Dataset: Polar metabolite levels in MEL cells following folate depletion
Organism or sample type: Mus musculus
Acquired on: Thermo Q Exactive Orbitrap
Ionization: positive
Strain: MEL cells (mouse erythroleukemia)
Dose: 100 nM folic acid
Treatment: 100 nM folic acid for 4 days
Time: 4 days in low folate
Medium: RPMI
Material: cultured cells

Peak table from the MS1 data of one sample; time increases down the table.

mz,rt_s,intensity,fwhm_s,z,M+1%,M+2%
644.708,1189,1.3e5,16,-,-,-
520.709,1189,1.1e5,13,-,-,-
582.708,1189,1.1e5,16,-,-,-
646.706,1189,9.6e4,13,-,-,-
558.663,1189,9.2e4,17,-,-,-
446.794,1189,7.2e4,12,-,-,-
522.706,1189,6.2e4,10,-,-,-
402.782,1189,5.6e4,12,-,-,-
274.858,1189,5.2e4,20,-,-,-
322.857,1189,3.2e5,23,-,-,-
482.752,1190,1.7e5,14,-,-,-
320.836,1190,1.1e5,16,-,-,-
782.618,1190,9.0e4,14,-,-,-
600.679,1190,8.7e4,20,-,-,-
484.750,1190,8.5e4,9,-,-,-
682.663,1190,8.0e4,15,-,-,-
424.812,1190,5.6e4,20,-,-,-
746.662,1190,5.6e4,13,-,-,-
402.766,1190,5.5e4,19,-,-,-
664.678,1190,5.1e4,16,-,-,-
560.661,1190,5.0e4,13,-,-,-
620.663,1190,4.9e4,7,-,-,-
436.725,1192,3.5e5,20,1,6,40
560.726,1192,3.5e5,22,-,-,-
462.768,1192,2.4e5,18,-,-,-
160.908,1192,1.2e5,6,-,-,-
744.663,1192,8.9e4,16,-,-,-
178.865,1192,6.9e4,10,-,-,-
592.609,1192,6.1e4,19,-,-,-
148.097,1192,5.0e4,23,-,-,-
622.726,1193,5.4e5,17,1,9,43
498.726,1193,3.2e5,20,1,8,40
660.682,1193,3.2e5,19,1,17,61
362.811,1193,3.0e5,18,-,-,-
262.855,1193,2.0e5,23,-,-,-
598.682,1193,1.8e5,22,-,-,-
760.637,1193,1.8e5,20,-,-,-
536.683,1193,1.8e5,19,1,14,52
798.593,1193,1.5e5,20,-,-,-
562.724,1193,1.5e5,22,-,-,-
574.637,1193,1.2e5,20,-,-,-
160.895,1193,1.1e5,13,-,-,-
299.816,1193,1.1e5,19,-,-,-
290.832,1193,9.1e4,26,-,-,-
524.769,1193,8.2e4,16,-,-,-
429.240,1193,8.1e4,30,-,-,-
898.548,1193,7.7e4,17,-,-,-
736.594,1193,7.5e4,19,-,-,-
860.593,1193,6.9e4,13,-,-,-
228.886,1193,6.8e4,28,-,-,-
700.636,1193,6.6e4,23,-,-,-
342.827,1193,6.0e4,20,-,-,-
210.875,1193,5.1e4,22,-,-,-
460.770,1194,6.1e5,20,-,-,-
678.653,1194,2.6e5,19,-,-,-
318.783,1194,2.4e5,20,-,-,-
522.770,1194,2.3e5,19,-,-,-
776.611,1194,2.0e5,20,1,22,-
738.655,1194,1.3e5,19,-,-,-
332.789,1194,1.3e5,24,-,-,-
492.692,1194,1.1e5,19,-,-,-
762.636,1194,1.1e5,20,-,-,-
418.740,1194,9.8e4,19,-,-,-
374.749,1194,8.5e4,14,-,-,-
800.592,1194,8.3e4,22,-,-,-
324.856,1194,8.0e4,26,-,-,-
740.655,1194,7.8e4,17,-,-,-
754.565,1194,7.3e4,17,-,-,-
580.698,1194,7.1e4,12,-,-,-
722.681,1194,7.0e4,12,-,-,-
840.609,1194,5.4e4,17,-,-,-
500.702,1194,5.3e4,23,-,-,-
174.917,1194,5.1e4,29,-,-,-
400.767,1195,3.0e5,20,-,-,-
440.786,1195,2.7e5,19,1,9,-
576.700,1196,5.3e5,19,1,11,-
340.829,1196,4.7e5,20,1,6,-
640.698,1196,4.0e5,19,1,12,27
514.700,1196,3.6e5,19,1,15,-
238.875,1196,1.9e5,26,-,-,-
250.843,1196,1.8e5,31,-,-,-
698.637,1196,1.3e5,22,-,-,-
315.790,1196,1.2e5,20,-,-,-
636.637,1196,1.0e5,19,-,-,-
680.653,1196,7.9e4,25,-,-,-
98.926,1196,7.5e4,22,-,-,-
477.747,1196,7.1e4,17,-,-,-
252.841,1196,6.6e4,4,-,-,-
637.668,1196,5.6e4,9,-,-,-
415.747,1196,5.6e4,14,-,-,-
452.699,1197,2.8e5,17,-,-,-
140.917,1197,1.6e5,26,-,-,-
652.611,1197,1.1e5,17,-,-,-
816.566,1197,1.1e5,19,-,-,-
280.844,1197,1.0e5,23,-,-,-
176.863,1197,8.8e4,17,-,-,-
876.568,1197,8.4e4,17,-,-,-
180.877,1197,7.3e4,22,-,-,-
900.548,1197,6.5e4,13,-,-,-
510.664,1197,5.8e4,10,-,-,-
177.879,1199,5.5e5,25,-,-,-
478.742,1199,5.2e5,17,1,7,16
416.741,1199,4.9e5,19,-,-,-
676.655,1199,4.6e5,19,1,15,-
538.744,1199,3.9e5,19,-,-,-
578.698,1199,2.8e5,19,-,-,-
614.655,1199,2.3e5,20,-,-,-
516.698,1199,2.2e5,17,1,11,22
540.743,1199,2.0e5,17,-,-,-
552.656,1199,1.7e5,17,-,-,-
236.838,1199,1.7e5,22,-,-,-
380.783,1199,1.6e5,17,-,-,-
778.610,1199,1.5e5,17,-,-,-
716.610,1199,1.3e5,14,-,-,-
280.827,1199,1.3e5,19,-,-,-
418.756,1199,1.0e5,25,-,-,-
838.611,1199,8.7e4,19,-,-,-
178.865,1199,8.0e4,22,-,-,-
878.566,1199,7.8e4,16,-,-,-
256.863,1199,7.5e4,27,-,-,-
494.689,1199,6.9e4,19,-,-,-
914.523,1199,5.8e4,17,-,-,-
916.521,1199,5.7e4,16,-,-,-
646.654,1199,5.5e4,6,-,-,-
454.724,1199,5.4e4,22,-,-,-
639.702,1199,5.1e4,16,-,-,-
372.751,1200,4.1e5,19,-,-,-
454.697,1200,1.6e5,15,-,-,-
814.568,1200,1.0e5,17,-,-,-
156.042,1200,8.6e4,51,-,-,-
176.937,1200,8.4e4,25,-,-,-
94.926,1200,7.7e4,13,-,-,-
836.547,1200,7.2e4,17,-,-,-
508.665,1200,8.8e4,13,-,-,-
198.899,1202,2.7e5,32,-,-,-
590.610,1202,1.1e5,20,-,-,-
554.653,1202,9.7e4,19,-,-,-
232.040,1202,8.0e4,37,-,-,-
687.645,1202,5.0e4,6,-,-,-
372.777,1202,5.9e4,26,-,-,-
254.865,1203,3.1e5,29,-,-,-
336.810,1203,2.4e5,25,-,-,-
234.865,1203,1.7e5,26,-,-,-
243.980,1203,1.4e5,48,-,-,-
616.653,1203,1.4e5,19,-,-,-
152.920,1203,1.3e5,37,-,-,-
714.611,1203,1.2e5,19,-,-,-
752.566,1203,9.8e4,19,-,-,-
332.162,1203,9.8e4,34,-,-,-
654.609,1203,9.1e4,14,-,-,-
277.094,1203,7.9e4,36,-,-,-
252.048,1203,6.8e4,16,-,-,-
596.677,1203,6.7e4,10,-,-,-
233.845,1203,6.0e4,19,-,-,-
236.863,1203,5.8e4,28,-,-,-
780.610,1205,5.9e4,17,-,-,-
172.919,1206,3.0e5,37,-,-,-
194.877,1206,2.5e5,35,-,-,-
216.909,1206,6.3e4,35,-,-,-
251.054,1206,5.7e4,11,-,-,-
112.931,1207,5.6e4,41,-,-,-
94.933,1207,5.2e4,13,-,-,-
250.896,1209,5.2e4,26,-,-,-
137.980,1210,6.6e4,50,-,-,-
78.956,1212,5.1e5,15,-,-,-
176.885,1212,1.2e5,7,-,-,-
198.923,1215,8.1e4,31,-,-,-
322.832,1231,7.0e4,18,-,-,-
257.153,1231,5.4e4,20,-,-,-
266.865,1239,1.2e5,22,-,-,-
306.858,1239,4.8e4,17,-,-,-
